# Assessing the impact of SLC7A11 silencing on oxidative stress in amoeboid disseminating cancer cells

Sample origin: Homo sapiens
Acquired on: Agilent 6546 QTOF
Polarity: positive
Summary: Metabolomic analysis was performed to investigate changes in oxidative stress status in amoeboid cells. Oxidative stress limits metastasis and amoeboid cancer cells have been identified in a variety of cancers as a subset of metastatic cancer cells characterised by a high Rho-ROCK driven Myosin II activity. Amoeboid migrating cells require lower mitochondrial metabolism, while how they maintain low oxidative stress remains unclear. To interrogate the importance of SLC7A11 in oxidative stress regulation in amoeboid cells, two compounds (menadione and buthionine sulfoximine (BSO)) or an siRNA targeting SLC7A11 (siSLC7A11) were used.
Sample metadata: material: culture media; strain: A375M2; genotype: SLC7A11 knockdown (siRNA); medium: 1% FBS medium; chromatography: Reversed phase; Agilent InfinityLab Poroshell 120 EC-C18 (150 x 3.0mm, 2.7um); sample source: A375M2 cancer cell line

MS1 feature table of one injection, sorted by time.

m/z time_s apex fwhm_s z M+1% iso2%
552.873 94 7.7e3 4 - - -
551.868 94 7.1e3 55 - - -
704.858 95 1.2e4 27 - - -
918.768 96 2.5e4 52 1 8 10
1056.783 96 7.1e3 23 - - -
528.895 97 2.5e4 33 - - -
1430.686 97 8.4e3 16 1 27 -
1109.694 97 7.9e3 26 - - -
112.954 97 6.3e3 37 - - -
726.837 98 3.2e4 50 - - -
1078.763 98 2.2e4 37 - - -
1276.706 98 1.6e4 39 1 18 23
1270.692 98 1.0e4 32 1 15 -
408.852 98 5.4e3 41 - - -
178.974 99 1.1e4 39 - - -
1430.689 100 6.9e3 21 - - -
198.961 101 2.4e4 25 - - -
1254.727 101 1.4e4 30 - - -
177.974 101 1.2e4 41 - - -
110.939 102 9.9e3 49 - - -
1292.672 103 1.8e4 52 - - -
924.782 106 2.2e4 62 - - -
1100.744 108 1.9e4 54 1 15 -
568.846 108 6.9e3 80 - - -
1474.646 109 5.5e3 42 - - -
1484.603 110 5.5e3 41 - - -
198.961 111 2.4e4 13 - - -
1506.581 113 5.7e3 31 - - -
748.819 114 1.9e4 75 1 14 14
940.747 115 2.5e4 75 - - -
391.883 116 8.8e3 88 - - -
1308.640 117 8.4e3 64 - - -
1116.709 118 2.4e4 66 1 13 -
1298.687 118 7.5e3 63 - - -
1490.614 118 7.1e3 58 - - -
110.059 118 6.1e3 94 - - -
1132.677 119 1.4e4 57 1 14 -
572.858 122 2.4e4 81 - - -
180.940 122 5.7e3 71 - - -
956.714 123 1.4e4 80 - - -
1122.725 124 8.9e3 54 - - -
1314.652 125 1.1e4 69 - - -
372.869 126 3.3e4 86 - - -
764.785 126 2.8e4 82 - - -
406.852 126 2.6e4 56 1 7 -
946.764 126 9.0e3 50 - - -
552.879 126 5.5e3 9 - - -
962.729 127 1.2e4 46 - - -
567.846 127 8.6e3 75 - - -
1118.694 127 6.0e3 56 - - -
1330.617 130 6.5e3 49 - - -
392.883 131 7.4e3 86 - - -
375.903 133 1.2e4 83 - - -
1330.635 133 5.8e3 15 - - -
356.892 135 1.1e4 85 1 17 -
582.814 137 7.0e3 68 - - -
923.005 138 5.4e3 31 - - -
396.896 140 2.9e4 60 - - -
1138.690 140 1.1e4 55 - - -
394.872 140 7.3e3 66 - - -
212.878 142 9.5e3 39 - - -
1154.656 142 7.7e3 39 - - -
590.802 142 5.6e3 48 - - -
780.752 143 1.5e4 49 - - -
218.938 144 1.0e4 38 - - -
978.694 144 8.1e3 32 - - -
770.801 145 1.1e4 46 - - -
786.767 148 1.2e4 44 - - -
1160.671 148 6.0e3 32 - - -
200.928 148 5.8e3 49 - - -
588.823 149 3.7e4 50 1 6 7
594.839 149 1.3e4 40 - - -
902.798 149 6.3e3 13 - - -
1132.690 149 6.2e3 12 - - -
202.923 150 1.6e4 45 - - -
770.804 151 8.9e3 9 - - -
354.858 153 5.7e3 52 - - -
984.708 153 5.7e3 35 - - -
398.873 154 6.7e3 40 - - -
616.821 155 5.7e3 19 - - -
984.718 155 5.5e3 5 - - -
230.889 156 1.4e4 38 - - -
418.878 156 1.1e4 35 - - -
409.201 156 5.6e3 9 - - -
176.090 157 2.1e4 10 - - -
439.211 157 7.1e3 7 - - -
300.643 157 6.2e3 9 - - -
128.070 157 6.2e3 38 - - -
610.805 158 1.4e4 32 - - -
600.280 158 1.3e4 9 - - -
394.849 158 7.3e3 37 - - -
808.748 158 6.0e3 22 - - -
776.241 158 6.0e3 8 - - -
434.843 159 1.2e4 26 - - -
604.790 160 2.1e4 36 - - -
444.798 160 8.5e3 24 - - -
802.732 160 8.3e3 28 - - -
236.898 161 3.1e4 7 - - -
410.816 161 2.4e4 4 - - -
425.196 161 2.1e4 21 - - -
102.942 161 2.1e4 6 - - -
239.965 161 1.7e4 6 1 17 15
626.769 161 1.3e4 8 - - -
197.923 161 1.3e4 4 - - -
394.840 161 1.2e4 4 - - -
642.738 161 1.2e4 8 - - -
420.837 161 1.0e4 3 - - -
414.841 161 9.7e3 21 - - -
450.807 161 9.5e3 6 - - -
218.888 161 9.0e3 8 - - -
136.930 161 8.9e3 22 - - -
413.850 161 8.2e3 5 - - -
200.899 161 6.8e3 9 - - -
120.953 161 6.2e3 6 - - -
206.928 161 6.1e3 5 - - -
162.919 161 6.0e3 8 - - -
321.871 161 5.7e3 5 - - -
332.828 161 5.6e3 5 - - -
224.885 162 3.2e4 5 - - -
216.896 162 2.7e4 5 - - -
100.963 162 2.6e4 13 - - -
185.892 162 2.5e4 5 - - -
233.890 162 2.4e4 5 - - -
225.902 162 2.3e4 5 - - -
340.845 162 2.1e4 5 - - -
332.856 162 2.0e4 12 - - -
177.903 162 1.2e4 5 - - -
447.801 162 9.0e3 5 - - -
439.810 162 8.8e3 4 - - -
642.733 162 8.7e3 12 - - -
208.907 162 8.2e3 4 - - -
217.913 162 8.0e3 5 - - -
178.896 162 7.8e3 5 - - -
302.890 162 7.6e3 10 - - -
123.945 162 7.4e3 11 - - -
122.913 162 6.5e3 9 - - -
432.819 162 6.4e3 5 - - -
314.843 162 6.0e3 5 - - -
431.822 162 5.6e3 5 - - -
109.942 163 2.6e4 8 - - -
244.875 163 2.5e4 6 - - -
236.886 163 2.5e4 12 - - -
126.935 163 2.5e4 7 - - -
466.772 163 1.6e4 8 - - -
351.830 163 1.5e4 5 1 26 -
512.778 163 1.4e4 7 - - -
359.818 163 1.1e4 5 - - -
458.784 163 9.7e3 6 - - -
343.841 163 9.0e3 6 - - -
496.800 163 8.7e3 13 - - -
237.885 163 7.7e3 7 - - -
320.851 163 7.4e3 15 - - -
245.873 163 6.8e3 4 - - -
243.859 163 6.5e3 5 - - -
205.881 163 6.3e3 7 - - -
318.842 163 5.9e3 7 - - -
235.869 163 5.9e3 6 - - -
145.909 164 2.6e4 12 - - -
382.821 164 2.5e4 13 - - -
263.848 164 1.4e4 7 - - -
168.912 164 1.2e4 9 - - -
336.816 164 1.1e4 12 - - -
158.900 164 1.1e4 13 - - -
160.923 164 1.1e4 12 - - -
137.920 164 1.0e4 13 - - -
271.837 164 1.0e4 7 - - -
302.862 164 8.9e3 12 - - -
328.827 164 8.5e3 11 - - -
393.805 164 8.5e3 11 - - -
385.817 164 8.2e3 11 - - -
317.842 164 7.8e3 7 - - -
374.832 164 7.2e3 11 - - -
270.874 164 7.1e3 10 - - -
158.882 164 6.0e3 12 - - -
154.914 164 5.9e3 10 - - -
173.887 164 5.8e3 12 - - -
401.795 164 5.5e3 6 - - -
366.843 165 2.2e4 12 1 19 22
267.877 165 2.2e4 12 2 24 -
320.838 165 1.7e4 11 - - -
275.866 165 1.6e4 11 - - -
309.854 165 9.3e3 11 - - -
252.873 165 8.4e3 13 - - -
286.851 165 7.2e3 9 - - -
301.864 165 6.9e3 11 2 30 -
321.838 165 6.6e3 10 - - -
442.808 165 5.5e3 12 - - -
202.899 166 3.2e4 12 2 18 -
210.887 166 2.7e4 11 - - -
259.888 166 1.6e4 13 - - -
386.814 166 5.9e3 8 - - -
276.848 166 5.7e3 10 - - -
280.858 166 5.5e3 13 - - -
434.817 167 1.4e4 12 - - -
194.910 167 1.1e4 12 - - -
350.865 167 8.3e3 12 1 39 -
397.834 167 6.6e3 10 - - -
165.899 167 6.6e3 10 - - -
203.897 167 6.2e3 12 - - -
400.831 167 5.6e3 9 - - -
